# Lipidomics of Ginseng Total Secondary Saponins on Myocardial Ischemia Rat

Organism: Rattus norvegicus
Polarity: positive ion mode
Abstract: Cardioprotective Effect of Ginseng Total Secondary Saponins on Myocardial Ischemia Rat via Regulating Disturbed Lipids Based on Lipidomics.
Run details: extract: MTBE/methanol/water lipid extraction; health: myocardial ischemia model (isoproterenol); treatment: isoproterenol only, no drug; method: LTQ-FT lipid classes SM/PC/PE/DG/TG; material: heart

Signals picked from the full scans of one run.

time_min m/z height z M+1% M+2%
3.33 701.492 5.8e4 1 35 7
3.33 679.511 5.2e4 1 46 7
3.33 696.537 1.8e4 1 25 -
3.44 814.577 6.3e4 1 46 10
3.44 792.594 1.8e4 1 47 -
3.52 927.661 1.5e4 1 63 -
5.56 590.237 1.7e4 1 34 -
6.43 594.160 2.2e4 1 34 -
6.63 679.511 2.5e4 - - -
6.63 621.299 1.0e4 - - -
6.65 663.289 1.5e4 1 25 -
6.84 603.269 7.6e4 1 26 -
6.84 620.295 4.0e4 - - -
6.84 625.251 3.3e4 1 24 -
6.96 542.324 2.8e4 1 34 -
6.96 479.262 2.1e4 1 21 -
7.00 468.308 1.7e4 1 23 -
7.03 500.277 6.5e4 1 24 -
7.03 701.493 3.5e4 1 39 -
7.03 814.577 3.2e4 1 46 12
7.03 522.259 1.3e4 - - -
7.03 792.595 1.2e4 - - -
7.05 518.324 2.0e4 1 25 -
7.08 614.329 5.7e4 1 32 -
7.08 619.285 2.3e4 - - -
7.08 597.302 1.8e4 - - -
7.13 494.324 5.9e4 1 25 -
7.13 643.285 3.8e4 1 27 -
7.13 621.303 3.2e4 1 29 -
7.17 638.329 1.2e5 1 33 -
7.18 570.282 4.1e4 1 27 -
7.20 522.283 2.0e4 - - -
7.25 546.282 5.2e4 1 25 -
7.25 568.264 1.0e4 - - -
7.30 614.329 1.9e4 - - -
7.30 643.285 1.6e4 - - -
7.30 639.333 1.5e4 - - -
7.30 516.306 1.1e4 - - -
7.31 494.324 7.9e4 1 26 -
7.38 522.283 1.4e4 - - -
7.40 526.314 5.0e4 - - -
7.40 509.287 2.6e4 - - -
7.40 452.277 1.3e4 - - -
7.45 568.340 5.7e5 1 30 4
7.45 590.321 3.3e4 - - -
7.46 542.322 8.7e4 - - -
7.49 520.340 2.3e6 1 28 3
7.49 1039.672 2.0e5 1 45 -
7.51 1063.673 1.7e5 1 67 -
7.54 544.339 3.5e6 1 25 3
7.54 526.293 9.7e5 1 28 -
7.54 1069.626 2.1e5 1 65 -
7.54 1087.674 1.8e5 1 63 -
7.54 1051.578 1.5e5 1 58 -
7.54 1045.625 1.1e5 1 53 17
7.57 544.310 1.8e4 - - -
7.61 502.293 1.3e6 1 25 -
7.61 1027.578 2.3e5 1 50 -
7.61 979.579 1.0e5 1 58 -
7.61 478.293 9.2e4 - - -
7.64 1003.578 5.7e5 1 49 17
7.64 524.275 4.0e4 - - -
7.66 1021.625 1.2e5 1 48 -
7.67 520.340 9.1e5 1 31 3
7.70 1063.673 3.2e4 - - -
7.72 526.293 5.6e5 1 32 -
7.72 1051.578 5.6e4 - - -
7.75 570.355 1.7e5 1 38 -
7.75 478.293 1.4e5 1 21 -
7.76 979.578 1.4e5 1 49 -
7.79 502.281 2.4e4 - - -
7.81 1029.593 6.7e4 1 60 -
7.86 528.308 3.6e5 1 27 -
7.86 1023.640 5.7e4 - - -
7.86 997.625 4.0e4 1 49 -
7.86 1055.611 2.3e4 - - -
7.87 496.340 8.0e5 1 24 -
7.89 518.322 3.9e4 - - -
7.92 546.355 1.2e5 1 30 -
7.92 570.355 6.9e4 1 29 -
7.92 466.293 6.0e4 1 22 -
7.92 449.266 3.6e4 - - -
7.92 944.598 2.7e4 - - -
7.92 968.599 2.2e4 - - -
7.93 490.293 5.4e4 - - -
7.93 473.266 2.7e4 - - -
7.93 616.346 1.1e4 - - -
7.95 454.293 4.5e4 - - -
7.95 485.287 2.5e4 - - -
7.95 502.314 1.3e4 - - -
8.00 814.577 1.7e4 1 67 -
8.01 504.308 3.9e4 - - -
8.01 701.493 1.5e4 - - -
8.04 518.322 9.6e4 - - -
8.04 496.328 4.7e4 1 24 -
8.04 1024.645 2.0e4 - - -
8.04 496.318 1.6e4 - - -
8.04 496.364 9.7e3 - - -
8.07 496.349 1.4e4 - - -
8.09 991.671 1.6e5 1 58 16
